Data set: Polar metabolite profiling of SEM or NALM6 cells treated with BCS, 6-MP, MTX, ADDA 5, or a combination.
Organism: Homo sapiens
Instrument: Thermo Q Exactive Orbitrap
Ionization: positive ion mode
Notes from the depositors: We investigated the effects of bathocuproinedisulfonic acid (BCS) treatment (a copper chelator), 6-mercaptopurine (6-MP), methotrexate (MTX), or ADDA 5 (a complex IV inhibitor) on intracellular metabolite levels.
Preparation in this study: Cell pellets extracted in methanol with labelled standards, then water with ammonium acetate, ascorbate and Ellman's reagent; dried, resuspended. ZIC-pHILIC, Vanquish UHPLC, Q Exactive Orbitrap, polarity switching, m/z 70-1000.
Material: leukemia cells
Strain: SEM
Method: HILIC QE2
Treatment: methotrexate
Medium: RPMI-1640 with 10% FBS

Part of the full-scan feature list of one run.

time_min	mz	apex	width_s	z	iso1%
8.61	260.076	1.2e6	29	-	-
8.61	183.077	9.7e5	19	-	-
8.61	387.103	9.4e5	26	-	-
8.61	318.081	8.4e5	16	-	-
8.61	150.076	7.8e5	25	-	-
8.61	292.066	7.8e5	28	-	-
8.61	392.118	7.7e5	22	-	-
8.61	314.098	7.3e5	16	-	-
8.61	336.140	7.2e5	16	-	-
8.61	332.108	6.7e5	32	-	-
8.61	348.140	6.7e5	15	-	-
8.61	129.018	6.4e5	10	-	-
8.61	297.069	5.3e5	10	-	-
8.61	260.087	5.1e5	10	-	-
8.61	196.061	4.9e5	32	-	-
8.61	317.098	4.8e5	31	-	-
8.61	143.057	4.2e5	9	-	-
8.61	290.087	4.0e5	26	-	-
8.61	378.103	3.9e5	38	-	-
8.61	118.050	3.8e5	18	-	-
8.61	389.119	3.7e5	31	-	-
8.61	300.070	3.7e5	22	-	-
8.61	320.061	3.3e5	13	-	-
8.61	232.093	3.3e5	23	-	-
8.61	196.073	2.9e5	6	-	-
8.61	357.093	2.9e5	28	-	-
8.61	124.039	2.8e5	26	-	-
8.61	312.092	2.7e5	10	-	-
8.61	100.039	2.6e5	13	-	-
8.61	385.087	2.4e5	23	-	-
8.61	401.069	2.2e5	6	-	-
8.61	407.081	2.0e5	15	-	-
8.61	343.075	1.8e5	16	-	-
8.63	190.035	1.8e6	23	-	-
8.63	268.102	1.6e6	19	-	-
8.63	273.072	1.3e6	25	-	-
8.63	122.096	1.3e6	102	-	-
8.63	206.066	1.2e6	9	-	-
8.63	456.071	6.4e5	16	-	-
8.63	184.024	5.8e5	10	-	-
8.63	239.139	5.8e5	26	-	-
8.63	162.040	5.1e5	28	-	-
8.63	158.045	5.1e5	34	-	-
8.63	184.061	4.7e5	37	-	-
8.63	218.066	4.6e5	28	-	-
8.63	316.114	4.5e5	31	-	-
8.63	347.058	4.2e5	12	-	-
8.63	188.056	4.1e5	25	-	-
8.63	186.040	4.0e5	18	-	-
8.63	280.102	4.0e5	29	-	-
8.63	157.013	3.7e5	7	-	-
8.63	462.135	3.6e5	26	-	-
8.63	416.129	3.4e5	32	-	-
8.63	255.109	3.3e5	40	-	-
8.63	380.118	3.1e5	23	-	-
8.63	338.341	3.1e5	23	-	-
8.63	189.051	2.9e5	16	-	-
8.63	375.091	2.9e5	19	-	-
8.63	352.123	2.8e5	37	-	-
8.63	155.034	2.7e5	22	-	-
8.63	391.134	2.7e5	20	-	-
8.63	337.135	2.5e5	10	-	-
8.63	351.103	2.5e5	23	-	-
8.63	545.125	2.5e5	37	-	-
8.63	301.066	2.5e5	40	-	-
8.63	72.044	2.4e5	31	-	-
8.63	424.109	2.4e5	16	-	-
8.63	285.119	2.1e5	13	-	-
8.66	266.087	1.8e6	19	-	-
8.66	338.050	1.8e6	9	-	-
8.66	340.047	1.6e6	9	-	-
8.66	245.077	1.4e6	18	-	-
8.66	709.072	1.2e6	9	-	-
8.66	446.053	1.1e6	9	-	-
8.66	349.124	1.1e6	12	-	-
8.66	340.077	1.0e6	10	-	-
8.66	336.053	9.8e5	9	-	-
8.66	448.050	9.7e5	9	-	-
8.66	203.056	9.3e5	9	-	-
8.66	499.056	8.7e5	9	-	-
8.66	146.045	8.6e5	20	-	-
8.66	175.072	8.3e5	12	-	-
8.66	357.140	8.0e5	51	-	-
8.66	274.092	7.0e5	18	-	-
8.66	210.061	6.5e5	20	-	-
8.66	719.057	6.2e5	9	-	-
8.66	393.050	5.9e5	12	-	-
8.66	177.044	5.9e5	10	-	-
8.66	391.053	5.5e5	9	-	-
8.66	497.060	5.3e5	7	-	-
8.66	501.054	5.3e5	7	-	-
8.66	285.047	4.9e5	9	-	-
8.66	225.072	4.4e5	23	-	-
8.66	228.050	4.3e5	15	-	-
8.66	313.103	4.1e5	29	-	-
8.66	144.029	3.6e5	20	-	-
8.66	307.066	3.5e5	19	-	-
8.66	707.074	3.4e5	7	-	-
8.66	287.043	3.2e5	6	-	-
8.66	365.118	2.9e5	51	-	-
8.66	261.060	2.7e5	25	-	-
8.66	113.023	2.6e5	18	-	-
8.66	413.082	2.5e5	10	-	-
8.66	503.051	2.4e5	6	-	-
8.66	146.165	2.4e5	19	-	-
8.66	316.103	2.3e5	16	-	-
8.66	183.040	2.1e5	6	-	-
8.68	717.060	1.6e6	9	-	-
8.68	444.056	1.1e6	10	-	-
8.68	385.135	1.0e6	13	-	-
8.68	221.113	9.1e5	18	-	-
8.68	209.077	8.5e5	19	-	-
8.68	206.102	7.5e5	20	-	-
8.68	342.044	7.3e5	9	-	-
8.68	384.103	7.2e5	13	-	-
8.68	128.034	7.2e5	53	-	-
8.68	292.102	7.0e5	31	-	-
8.68	179.041	6.8e5	9	-	-
8.68	396.113	4.3e5	12	-	-
8.68	442.060	4.1e5	7	-	-
8.68	85.039	4.0e5	12	-	-
8.68	332.096	3.8e5	29	-	-
8.68	450.047	3.6e5	7	-	-
8.68	328.114	3.2e5	34	-	-
8.68	246.072	3.0e5	6	-	-
8.68	375.198	2.7e5	12	-	-
8.68	243.050	2.6e5	12	-	-
8.68	143.034	2.6e5	16	-	-
8.68	248.040	2.5e5	6	-	-
8.68	288.119	1.8e5	29	-	-
8.70	197.056	1.7e6	13	-	-
8.70	143.045	1.5e6	12	-	-
8.70	107.065	1.5e6	12	-	-
8.70	78.067	1.3e6	12	-	-
8.70	111.019	1.0e6	10	-	-
8.70	170.045	7.0e5	13	-	-
8.70	204.064	6.9e5	10	-	-
8.70	364.135	5.8e5	25	-	-
8.70	310.113	5.3e5	16	-	-
8.70	332.145	4.5e5	19	-	-
8.70	366.132	4.1e5	9	-	-
8.70	216.098	4.0e5	23	-	-
8.70	412.117	4.0e5	6	-	-
8.70	244.191	3.8e5	76	-	-
8.70	218.114	3.8e5	22	-	-
8.70	141.029	3.3e5	12	-	-
8.70	129.030	3.2e5	9	-	-
8.70	124.073	3.1e5	7	-	-
8.73	114.055	1.3e6	15	-	-
8.73	149.035	7.5e5	16	-	-
8.73	274.056	3.8e5	32	-	-
8.73	179.045	3.3e5	10	-	-
8.73	279.159	2.7e5	84	-	-
8.73	276.119	2.3e5	40	-	-
8.75	432.125	5.8e5	21	-	-
8.75	138.066	3.7e5	38	-	-
8.75	133.063	3.7e5	15	-	-
8.75	106.086	2.7e5	29	-	-
8.75	393.102	2.4e5	21	-	-
8.75	176.092	2.0e5	10	-	-
8.78	221.077	3.7e5	19	-	-
8.80	269.099	7.9e5	64	-	-
8.80	294.109	7.4e5	10	-	-
8.80	280.136	4.5e5	235	-	-
8.80	258.132	2.9e5	12	-	-
8.80	203.059	2.7e5	6	-	-
8.80	147.092	2.0e5	13	-	-
8.80	380.118	1.8e5	23	-	-
8.80	284.106	1.7e5	15	-	-
8.83	149.023	1.6e6	381	1	13
8.83	125.000	1.2e6	15	-	-
8.83	390.060	1.0e6	18	1	14
8.83	244.093	7.8e5	21	-	-
8.83	319.064	5.9e5	28	-	-
8.83	322.124	5.3e5	15	-	-
8.83	199.060	4.5e5	22	-	-
8.83	86.096	2.5e5	15	-	-
8.83	355.023	2.4e5	16	-	-
8.85	296.097	1.7e6	18	1	10
8.85	184.074	1.6e6	21	-	-
8.85	135.096	3.0e5	10	-	-
8.85	71.073	2.1e5	7	-	-
8.85	432.143	2.1e5	10	-	-
8.88	227.066	1.7e6	19	-	-
8.88	280.092	1.1e6	13	1	14
8.88	251.124	1.0e6	15	-	-
8.88	110.071	6.9e5	28	-	-
8.88	259.107	6.2e5	16	-	-
8.88	159.077	5.5e5	16	-	-
8.88	314.108	5.0e5	22	-	-
8.88	289.237	5.0e5	643	-	-
8.88	164.085	3.9e5	21	-	-
8.88	98.984	3.3e5	15	-	-
8.88	414.060	2.4e5	12	-	-
8.88	395.015	2.4e5	16	-	-
8.88	190.108	1.9e5	26	-	-
8.88	306.101	1.8e5	12	-	-
8.88	351.139	1.6e5	9	-	-
8.90	258.121	9.1e5	15	-	-
8.90	476.141	2.5e5	15	-	-
